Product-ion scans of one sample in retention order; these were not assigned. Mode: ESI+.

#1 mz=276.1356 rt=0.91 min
84.0250|22
84.0611|61
86.0770|100
87.0118|31
88.0197|22
97.0098|17
110.0541|29
112.0234|32
128.0913|16
129.0864|46
143.0440|17
143.1021|30
161.0548|33
175.1048|26
212.1165|47
230.1284|88
258.1221|30
276.1331|16

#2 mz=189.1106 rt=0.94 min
84.0617|25
84.9384|4
86.0769|100
87.0777|4
91.0333|3
93.0245|7
98.0360|4
101.0627|4
102.9495|4
103.0362|6
110.0526|5
114.0241|3
116.9086|4
120.0649|21
121.0662|4
123.0515|3
124.0972|7
142.1042|5

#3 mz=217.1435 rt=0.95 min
84.0234|23
84.0619|100
85.0632|10
86.0769|16
95.0413|16
96.0631|8
103.0352|9
110.0536|70
116.0528|59
117.0570|13
120.0608|27
122.0538|9
127.0308|11
127.0688|14
129.0863|40
155.0669|12
182.0443|8
209.0873|8

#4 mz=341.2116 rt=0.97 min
84.0612|62
86.0769|59
102.0374|23
110.0533|69
112.0676|24
120.0640|17
126.0359|20
129.0861|75
130.0700|51
136.0499|39
138.0518|19
140.0635|18
147.0982|67
155.0649|39
226.1416|38
227.0959|20
244.1547|100
310.1707|19

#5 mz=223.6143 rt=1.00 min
84.0251|4
84.0613|74
85.0653|4
86.0772|8
101.0881|4
104.0351|9
110.0531|12
112.0686|3
116.0527|10
120.0642|3
127.0702|9
129.0858|100
130.0884|7
139.0728|3
147.0969|5
175.1043|6
178.0578|5
181.1226|3

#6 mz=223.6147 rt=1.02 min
83.0407|3
84.0609|65
85.0643|3
86.0776|10
101.0898|5
104.0335|6
109.0453|3
110.0519|10
112.0708|3
116.0528|10
127.0699|17
129.0858|100
130.0899|7
147.0969|5
157.0926|3
178.0604|7
178.1197|3
215.1097|3

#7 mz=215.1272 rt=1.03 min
83.0417|6
84.0232|3
84.0600|13
84.9391|3
86.0770|10
93.0252|2
95.0405|2
110.0533|13
111.0735|4
112.0681|3
116.0531|100
117.0565|3
118.0705|4
120.0642|2
125.0545|33
129.0871|4
139.9882|3
153.0510|3

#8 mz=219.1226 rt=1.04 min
84.0603|9
86.0770|100
87.0781|5
91.0368|3
98.0821|3
110.0531|11
113.0540|4
116.0543|3
118.0683|4
120.0622|4
126.0735|3
128.0904|11
130.0492|5
132.0869|17
136.0587|3
158.0756|3
173.0569|3
173.1142|16

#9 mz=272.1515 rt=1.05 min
84.0233|24
84.0612|33
86.0764|29
91.0355|18
110.0531|32
112.0679|21
120.0636|16
127.0695|100
128.0710|14
129.0860|31
130.0353|15
136.0610|36
155.0668|37
175.1087|14
187.0924|12
215.1261|61
241.1201|24
258.1458|12

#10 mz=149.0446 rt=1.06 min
77.0182|43
78.0255|12
78.9765|3
79.0335|28
80.0358|6
84.0245|15
84.0595|6
91.0338|9
92.0365|6
93.0489|10
95.0297|12
103.0364|100
104.0404|8
105.0274|10
107.0310|5
121.0468|11
121.0675|3
129.0299|4

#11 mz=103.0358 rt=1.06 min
75.0014|3
76.0094|6
77.0183|100
78.0212|9
95.0305|16
103.0364|21

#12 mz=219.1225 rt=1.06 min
84.0225|5
84.0601|7
86.0769|100
93.0258|5
95.0396|4
100.0944|3
103.0331|3
110.0549|12
115.0395|3
120.0617|7
123.0315|3
127.1097|3
127.9867|3
128.0917|9
129.0847|4
130.0515|6
132.0865|19
173.1156|5

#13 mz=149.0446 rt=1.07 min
77.0180|26
78.0256|3
79.0333|24
91.0344|10
93.0510|4
95.0313|12
102.0294|4
103.0355|100
104.0392|13
105.0266|11
106.0270|3
107.0295|5
120.0626|4

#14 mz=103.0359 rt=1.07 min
76.0109|6
77.0182|100
78.0221|7
81.0123|4
95.0302|30
96.0331|3
103.0360|28

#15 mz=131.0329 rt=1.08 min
77.0179|39
77.0619|2
86.0764|3
95.0298|23
97.0196|2
102.0297|8
103.0354|100
104.0381|9
105.0269|12
106.0293|4

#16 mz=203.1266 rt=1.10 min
84.0256|7
84.0618|16
86.0769|100
87.0764|8
94.0431|4
112.0724|4
114.0433|4
120.0616|6
123.9868|3
127.0782|4
132.0622|6
132.0848|17
140.0934|4
144.0515|4
149.9927|4
152.1287|6
184.0983|3
195.0636|4

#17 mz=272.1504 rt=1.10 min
84.0618|14
86.0769|14
110.0520|20
112.0707|7
116.0547|7
127.0303|6
127.0701|100
128.0726|6
129.0868|22
130.0326|8
130.0894|5
147.0984|5
155.0675|32
157.0945|7
169.1197|12
174.0771|5
215.1275|64
226.1044|6

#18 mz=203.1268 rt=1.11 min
84.0615|22
86.0764|100
103.0359|5
107.0354|2
112.0958|2
118.0453|2
120.0259|2
120.0636|10
128.9365|2
130.0818|3
131.9949|3
132.0862|11
150.0231|3

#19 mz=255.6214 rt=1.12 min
84.0604|14
85.0089|7
110.0521|60
111.0556|7
112.0187|6
116.0535|18
120.0653|15
125.0550|19
127.0687|6
155.0668|10
167.1000|8
194.1158|16
195.1007|100
196.1041|11
197.1136|10
206.0789|14
207.0745|6
235.1100|22

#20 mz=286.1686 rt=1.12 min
84.0240|9
84.0604|16
85.0656|9
86.0407|8
86.0765|31
110.0527|21
116.0528|100
125.0540|9
129.0868|10
141.0870|7
143.1017|16
153.0464|7
171.0616|10
181.0823|23
183.1353|10
187.0963|27
227.0948|7
229.0924|10

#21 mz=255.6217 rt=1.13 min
84.0603|27
86.0776|10
110.0526|83
112.0218|10
116.0531|16
120.0637|38
127.0241|11
129.0884|13
178.0849|11
194.1131|11
195.0996|100
196.1012|18
197.1132|13
206.0766|12
230.1232|14
234.1154|10
235.1146|10
251.1376|14

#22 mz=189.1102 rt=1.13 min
75.0347|4
84.0607|20
85.0622|4
86.0771|100
87.0784|11
95.0454|4
100.0381|3
103.0344|6
110.0534|8
116.9212|3
128.9269|3
132.0833|8
141.0959|4
143.1024|5
146.9809|3
170.0492|4
173.0117|3
174.0870|3

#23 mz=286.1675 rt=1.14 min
84.0252|9
86.0767|55
110.0532|44
112.0683|16
116.0543|100
120.0652|9
129.0865|20
136.0612|8
143.1011|24
153.0869|10
155.0687|8
175.1047|11
181.0821|14
183.1356|9
187.0939|33
212.1170|9
215.1272|14
229.0877|15

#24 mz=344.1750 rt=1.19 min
84.0252|17
84.0603|14
86.0779|14
102.0368|44
110.0530|24
116.0536|100
117.0566|8
120.0627|9
129.0856|20
147.0976|6
155.0655|11
181.0836|15
183.1018|7
201.1111|57
209.0809|10
215.1286|8
227.0920|47
229.1076|15

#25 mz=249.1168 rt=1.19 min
84.0597|20
85.0206|18
86.0770|100
104.0342|19
110.0048|14
110.0532|78
113.0873|21
120.0630|25
129.0866|30
133.0152|45
136.0571|16
141.0868|56
142.0891|27
150.0453|31
155.1023|14
156.0887|15
166.0746|27
167.0750|22

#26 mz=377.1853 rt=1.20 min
84.0616|8
86.0768|12
110.0533|8
116.0533|18
120.0630|13
129.0853|12
150.0761|23
169.0940|8
180.0856|9
198.1000|28
216.1118|100
217.1153|11
232.1292|10
234.1237|9
293.1412|56
295.1596|12
341.1617|38
359.1764|10

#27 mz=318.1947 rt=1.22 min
84.0245|5
84.0609|12
86.0772|100
87.0796|8
110.0541|5
116.0540|6
128.0906|9
129.0861|10
130.0341|4
143.1016|14
170.0332|4
173.1149|43
174.1181|5
175.1069|3
185.1514|13
201.1094|8
205.0707|4
215.1266|8

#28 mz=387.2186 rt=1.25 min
84.0241|16
84.0608|12
86.0773|29
101.0515|17
102.0363|11
110.0538|13
128.0897|13
129.0849|18
130.0314|11
132.0869|8
148.0447|14
173.1147|46
175.1088|6
187.0557|6
187.0952|100
188.0966|7
197.1147|11
215.1272|21

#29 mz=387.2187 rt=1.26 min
84.0240|7
84.0614|9
86.0404|5
86.0773|20
101.0516|7
102.0362|13
110.0528|8
129.0841|9
130.0340|10
132.0836|7
148.0456|12
173.0806|10
173.1145|38
175.1070|9
187.0946|100
188.0976|6
197.1157|13
215.1277|19

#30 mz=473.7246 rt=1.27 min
84.0241|41
84.0604|37
86.0403|39
86.0773|57
129.0845|73
136.0461|30
143.1018|100
157.1191|46
171.0990|32
177.0743|38
244.0834|49
245.0705|29
262.0941|53
299.1613|66
351.1560|23
379.6608|37
388.6675|46
389.1695|29

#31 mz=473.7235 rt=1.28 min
84.0609|29
86.0400|28
86.0770|69
129.0856|66
143.0658|36
143.1023|100
157.1192|53
171.0997|30
177.0732|36
185.1521|25
186.1115|31
227.0996|32
244.0833|23
245.0676|46
262.0960|38
299.1633|29
337.1519|35
388.6679|73

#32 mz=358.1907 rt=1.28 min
84.0245|40
84.0612|56
86.0409|55
86.0760|100
95.0447|13
102.0362|17
110.0530|14
129.0853|41
130.0319|12
132.0865|32
143.1032|32
148.0460|19
169.0858|15
169.1181|15
181.0842|33
183.1353|89
189.0742|92
261.1360|22

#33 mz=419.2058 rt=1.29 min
84.0240|73
84.0610|47
86.0768|55
102.0363|49
110.0535|18
129.0860|59
130.0348|18
148.0444|31
169.0823|21
183.1343|23
187.0947|100
203.0895|19
205.1059|23
215.0899|90
227.0948|18
229.1451|20
260.1869|19
338.1625|35

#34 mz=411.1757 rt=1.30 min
84.0609|100
86.0769|39
110.0544|57
129.0858|71
136.0615|29
141.0844|20
150.0414|24
150.0757|38
167.0670|14
173.0794|26
180.0899|33
187.0945|20
198.0981|30
216.1091|79
226.1079|23
327.1293|31
328.1341|23
409.2035|21

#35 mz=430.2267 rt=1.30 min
84.0245|28
84.0608|15
86.0777|59
102.0373|19
110.0533|29
127.0730|13
129.0861|41
130.0352|55
143.0650|55
143.1033|16
147.0614|48
152.0673|18
171.0617|100
173.1110|14
187.0955|16
242.1720|13
260.1543|18
284.1494|17

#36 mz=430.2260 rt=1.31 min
84.0240|21
86.0392|18
86.0770|46
102.0358|13
110.0526|34
129.0851|35
130.0346|18
131.0983|11
132.0871|12
143.0661|42
143.1035|18
147.0639|21
152.0672|16
171.0617|100
185.0804|9
187.0961|24
229.1434|31
231.0864|13

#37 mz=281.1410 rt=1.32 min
84.0605|68
85.0219|14
86.0771|21
91.0375|11
107.0289|12
110.0525|26
119.0328|30
120.0629|27
123.0267|33
129.0865|36
130.0867|8
136.0602|100
143.0974|8
146.0444|18
162.0777|8
163.0713|11
165.0408|23
182.0670|14

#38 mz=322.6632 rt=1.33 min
86.0402|97
86.0765|100
102.0353|16
110.0554|20
115.0678|13
116.0527|14
120.0621|26
129.0862|12
143.0663|33
143.1035|88
158.0777|17
171.0625|24
173.1161|46
175.1051|44
187.0570|15
238.1083|12
252.0868|11
304.1578|12

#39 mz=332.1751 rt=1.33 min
84.0247|25
84.0604|22
86.0405|5
86.0767|100
87.0797|8
90.0361|12
102.0363|12
110.0540|15
120.0640|8
122.0432|10
127.0689|4
129.0870|11
155.0665|7
181.0861|5
201.0745|47
202.0780|7
209.0884|4
215.1272|21

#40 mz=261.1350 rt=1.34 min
84.0248|94
84.0608|18
85.0077|4
85.0661|4
86.0766|100
87.0777|5
102.0358|14
110.0527|11
113.0527|4
115.0700|6
120.0630|6
129.0861|21
130.0682|6
132.0862|27
143.1032|6
170.0112|6
197.1159|16
244.1535|5

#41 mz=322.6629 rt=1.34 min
84.0596|24
86.0407|65
86.0764|78
110.0553|11
120.0617|11
129.0871|27
143.0664|25
143.1016|100
158.0786|16
159.0619|10
171.0641|11
172.0619|13
173.1150|36
175.1052|43
187.0619|12
227.0931|10
286.1437|11
300.1108|12

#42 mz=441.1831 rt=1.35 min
84.0248|27
84.0602|36
107.0296|26
110.0543|31
116.0542|24
127.0695|25
129.0865|55
136.0593|54
138.0400|39
147.0609|43
216.1091|24
244.1190|90
280.1091|100
281.1126|29
281.1348|26
357.1388|51
359.1527|50
405.1566|88

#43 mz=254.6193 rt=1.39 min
84.0247|59
84.0611|18
86.0399|11
86.0772|29
93.0243|13
110.0537|100
111.0495|13
120.0399|21
120.0630|25
126.0490|15
129.0846|53
130.0727|17
166.0519|12
195.1007|37
209.0912|12
227.1011|42
227.1310|12
233.1238|12

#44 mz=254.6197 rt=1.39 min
83.0398|9
84.0246|48
84.0611|26
86.0767|22
93.0271|6
93.0496|5
110.0539|100
111.0578|6
120.0631|12
129.0855|14
136.0571|5
150.0755|5
166.0473|8
181.0961|9
194.1203|7
195.1008|14
227.1023|15
228.1078|9

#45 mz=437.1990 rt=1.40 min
84.0239|10
84.0594|6
86.0773|6
110.0530|3
114.0375|5
116.0530|6
136.0600|77
137.0627|10
155.0632|4
203.0909|100
204.0902|9
207.0995|18
208.1018|8
209.0796|5
229.1218|4
280.1085|18
354.1732|4
357.1386|4

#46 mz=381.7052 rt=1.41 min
84.0230|10
84.0612|8
110.0541|10
119.0317|10
129.0493|9
129.0859|47
136.0597|100
137.0646|17
181.0877|16
182.0662|8
215.1267|33
223.0974|10
227.1073|8
239.1068|12
239.1359|15
240.1233|20
257.1145|8
297.1367|16

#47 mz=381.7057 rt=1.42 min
84.0246|7
84.0601|6
86.0768|9
101.0535|8
129.0865|35
130.0910|5
136.0602|100
137.0625|11
147.0314|8
156.0628|16
171.0613|6
181.0840|14
202.0772|9
215.1264|29
239.1386|9
240.1216|12
297.1342|16
345.1573|6

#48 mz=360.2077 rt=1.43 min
84.0616|27
86.0416|17
86.0766|100
110.0516|15
127.0684|10
129.0854|25
130.0361|12
136.0568|8
143.1013|10
148.0449|25
156.0611|11
183.1378|16
185.0400|8
185.1510|37
188.0616|8
189.0751|25
247.1171|19
248.1213|9

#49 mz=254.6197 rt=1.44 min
84.0246|44
84.0604|16
86.0772|13
93.0248|4
96.0262|8
110.0536|100
120.0628|10
122.0534|5
129.0861|5
130.0478|6
136.0702|5
141.0494|5
143.1054|8
156.0630|6
166.0464|7
209.0898|7
227.1028|33
251.1442|6

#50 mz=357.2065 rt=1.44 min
84.0261|27
84.0606|58
86.0408|14
86.0768|100
87.0363|10
112.0673|17
129.0861|65
130.0335|29
130.0701|10
130.0858|11
147.0620|36
148.0436|16
183.1383|15
185.1519|13
187.0940|11
240.1247|20
244.1211|39
247.1216|13

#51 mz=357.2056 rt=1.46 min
84.0243|18
84.0611|30
86.0767|100
101.0528|9
110.0544|16
129.0862|53
130.0338|15
147.0610|37
148.0447|9
185.1515|35
187.0956|26
189.0734|13
227.0890|10
240.1221|8
244.1183|58
247.1152|12
258.1350|9
357.2006|9

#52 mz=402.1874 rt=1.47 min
84.0244|48
84.0615|100
86.0763|66
129.0864|85
130.0325|38
136.0627|38
155.0658|92
157.0828|53
173.0774|39
185.0791|64
197.1155|41
201.1107|52
215.1290|45
221.1174|46
235.0843|38
269.1401|50
320.1885|39
373.1679|39

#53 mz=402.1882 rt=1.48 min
84.0248|56
84.0610|62
86.0394|38
86.0760|52
102.0361|65
129.0864|53
130.0351|66
148.0454|73
167.0682|42
173.0791|66
185.0783|51
197.1161|48
217.0676|38
221.1180|100
269.1408|58
356.1367|39
361.1782|43
373.1696|38

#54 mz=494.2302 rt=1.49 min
84.0625|34
129.0862|46
130.0316|27
136.0608|54
164.0931|44
185.0411|26
201.0760|26
207.1026|38
210.0605|28
230.1251|100
240.0908|31
248.1384|38
260.1082|45
293.1394|67
321.1326|60
323.1627|26
410.1840|57
410.2185|29

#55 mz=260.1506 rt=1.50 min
83.0400|11
84.0243|55
84.0624|8
86.0766|29
93.0257|6
95.0392|5
101.0528|7
110.0535|100
120.0646|6
129.0857|9
132.0848|12
141.0509|4
143.0993|4
147.1028|4
156.0614|5
166.0458|4
209.0923|8
227.1046|12

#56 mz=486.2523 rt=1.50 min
84.0241|23
84.0600|12
86.0400|16
86.0755|22
110.0503|10
129.0846|24
131.1018|18
136.0635|12
148.0450|12
157.0854|10
172.0935|12
186.1099|14
187.0929|28
242.1111|13
242.1403|18
245.1033|100
354.1158|12
419.1486|12

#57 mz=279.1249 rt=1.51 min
84.0612|8
91.0346|26
92.0371|3
110.0537|2
112.0043|9
114.0387|3
116.0532|33
117.0565|2
119.0322|22
120.0640|3
129.0862|3
130.0167|5
136.0597|100
137.0629|7
158.0119|7
279.1270|2

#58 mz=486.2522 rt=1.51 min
84.0591|10
86.0383|15
86.0759|37
112.0660|11
129.0842|13
131.1012|13
141.0871|11
143.1057|11
148.0436|13
167.0640|10
185.0442|10
187.0960|36
208.0897|11
244.1194|20
245.1041|100
246.1036|16
274.1384|12
301.1400|10

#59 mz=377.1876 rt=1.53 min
84.0612|10
86.0770|14
110.0531|7
116.0534|9
128.0518|6
129.0867|6
136.0603|15
150.0761|16
180.0887|7
181.0842|10
198.1009|25
199.1032|7
216.1115|100
217.1155|13
293.1426|53
294.1432|7
341.1641|37
359.1729|8

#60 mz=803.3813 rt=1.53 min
84.0611|47
129.0842|24
185.0813|16
258.1368|26
327.1659|20
332.1376|64
373.1647|22
388.1410|22
444.2487|14
472.2509|23
473.2372|37
526.2735|16
536.1834|14
547.2823|16
652.3176|15
656.2950|19
801.3634|18
803.3831|100

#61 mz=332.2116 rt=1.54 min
84.0245|22
84.0617|14
86.0768|100
101.0527|11
110.0547|25
112.0697|11
129.0847|32
130.0321|13
130.0482|33
130.0863|10
132.0645|20
142.0521|17
143.1003|11
159.0773|43
170.0460|18
185.1520|25
197.1161|10
201.0732|11

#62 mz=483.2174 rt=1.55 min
84.0249|10
86.0750|15
102.0364|9
129.0866|9
131.1030|30
148.0455|16
171.0629|11
187.0959|22
211.0939|9
230.1099|9
235.0761|9
242.1388|9
245.1013|100
251.1314|14
253.1429|16
310.1440|10
332.1379|15
354.1229|13

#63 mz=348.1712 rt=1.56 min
84.0245|30
84.0607|24
86.0404|27
86.0757|73
110.0532|100
120.0648|17
130.0336|23
147.0607|30
173.1160|18
185.1508|24
189.0731|19
227.0931|16
234.0929|21
244.1191|29
252.0999|72
291.1078|52
321.1238|28
339.1420|19

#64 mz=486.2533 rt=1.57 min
84.0244|38
84.0606|22
86.0771|52
110.0546|22
129.0865|29
130.0347|22
131.1019|52
155.0671|14
179.1031|14
187.0617|14
208.0863|18
209.0833|24
211.0942|23
225.1126|15
245.1038|100
246.1041|21
268.1223|15
354.1306|24

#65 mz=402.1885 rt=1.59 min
84.0250|28
84.0608|100
102.0367|29
129.0849|39
130.0329|60
148.0454|69
157.0833|17
199.0961|17
215.1265|30
217.0706|24
235.0804|38
240.1233|17
245.0692|17
258.1370|22
332.1342|16
355.1549|19
356.1340|20
373.1663|22

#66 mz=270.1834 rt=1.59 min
84.0217|3
84.0611|14
86.0765|7
98.0418|10
110.0529|3
120.0647|5
129.0864|4
138.1132|10
141.0849|4
165.1254|3
166.1084|13
182.1525|3
183.1365|42
184.1404|7
211.1319|100
212.1352|12
253.1574|4
270.1826|15

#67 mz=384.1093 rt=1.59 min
84.0248|9
84.0626|14
119.0318|20
120.0630|7
129.0864|27
136.0593|53
147.0281|5
158.0809|6
162.0630|16
188.0468|5
192.0367|14
215.1260|37
223.0965|6
234.0535|14
240.1245|10
252.0639|100
286.1406|10
301.1124|7

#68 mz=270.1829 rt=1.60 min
84.0609|13
85.0213|4
86.0772|8
98.0420|29
113.0876|5
120.0629|4
127.0686|3
129.0845|5
136.0443|3
138.1111|7
141.0873|8
166.1074|9
182.1486|4
183.1358|57
184.1360|7
211.1331|100
212.1350|13
270.1833|32

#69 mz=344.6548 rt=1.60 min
84.0237|9
84.0611|11
85.0108|11
86.0771|20
97.0103|13
110.0535|100
129.0834|10
183.0984|12
199.0949|77
200.0973|12
209.0890|8
227.0969|58
228.1054|11
229.1068|33
230.1094|9
238.1086|8
244.1154|9
265.0701|18

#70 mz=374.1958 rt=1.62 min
84.0257|19
84.0609|27
86.0761|100
110.0522|18
115.0343|18
116.0545|36
127.0694|19
129.0851|35
130.0327|21
143.1037|24
147.0620|16
155.0672|18
155.1019|19
172.0584|18
197.1171|27
215.1301|17
216.1119|69
293.1379|19

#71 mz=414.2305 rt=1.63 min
84.0610|37
86.0767|35
120.0633|18
127.0700|51
129.0858|17
130.0334|30
147.0643|33
155.0669|100
156.0687|27
167.0721|16
171.0992|18
187.0957|68
215.1251|16
228.1223|23
244.1192|49
269.1515|17
286.1401|29
414.2328|18

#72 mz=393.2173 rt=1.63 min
84.0235|25
84.0592|33
86.0411|28
86.0768|40
112.0690|17
120.0612|15
129.0875|24
130.0330|22
171.0598|23
196.1179|25
212.1179|29
214.0957|61
230.1283|62
231.1322|31
309.1713|100
311.1594|20
355.1813|82
357.1935|32

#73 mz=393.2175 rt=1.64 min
84.0236|17
84.0613|20
86.0399|18
86.0765|52
87.0336|17
128.0907|23
129.0853|18
164.0939|32
171.0634|20
196.0853|18
196.1204|37
212.1166|57
230.1279|100
231.1342|22
309.1724|62
310.1750|29
355.1794|53
357.1904|35

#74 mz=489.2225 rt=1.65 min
84.0251|23
86.0764|36
129.0488|28
129.0843|27
140.0545|30
147.0598|26
187.0591|22
197.1143|21
203.0897|100
212.0910|26
231.0824|24
245.0647|29
245.1000|94
246.1067|32
262.1292|26
372.1820|21
373.1609|21
374.1176|23

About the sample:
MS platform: maXis
Run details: time: 72 h anaerobic incubation; strain: Prevotella timonensis CRIS 5C_B1; method: polar C18 reverse phase, positive ESI, maXis Q-ToF; run type: medium control; medium: reinforced clostridial medium with bile salts; extract: methanol
Project: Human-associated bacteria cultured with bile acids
